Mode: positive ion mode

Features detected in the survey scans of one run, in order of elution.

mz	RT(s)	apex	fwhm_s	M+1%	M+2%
258.278	332	4.4e3	2	-	-
357.279	332	3.8e4	3	25	-
531.266	332	8.7e3	2	26	-
318.301	333	8.3e3	3	18	-
459.378	333	7.3e3	3	33	-
256.168	333	4.4e3	3	-	-
272.200	333	1.6e4	3	18	-
255.945	334	1.1e4	7	-	-
239.966	334	8.5e3	8	-	-
272.933	334	7.7e3	10	-	-
185.114	334	7.0e3	91	-	-
160.986	334	5.7e3	38	-	-
126.989	335	4.7e3	15	-	-
139.017	335	5.0e3	45	-	-
455.384	335	9.2e3	3	28	-
426.262	336	3.9e4	2	18	3
232.606	336	6.2e3	2	-	-
346.310	336	7.3e3	3	25	-
408.251	336	5.1e3	3	-	-
382.315	337	1.6e4	3	-	-
175.132	337	7.4e3	3	-	-
149.058	337	1.1e4	3	-	-
255.628	337	5.6e3	3	24	-
321.134	337	4.5e3	2	-	-
295.608	338	3.9e4	3	26	-
569.251	338	2.5e4	3	23	5
468.812	338	2.3e4	2	29	-
450.296	338	2.3e4	3	18	-
506.261	338	1.8e4	2	21	8
431.216	338	1.5e4	2	19	-
254.641	338	1.4e4	3	22	-
287.617	338	1.2e4	3	37	-
266.157	338	9.2e3	2	46	-
536.284	338	9.1e3	3	37	24
575.263	338	9.0e3	2	-	-
498.270	338	7.9e3	2	52	-
490.514	338	7.8e3	2	-	-
275.162	338	7.0e3	3	-	-
304.607	338	6.2e3	3	-	-
479.291	338	5.8e3	2	64	-
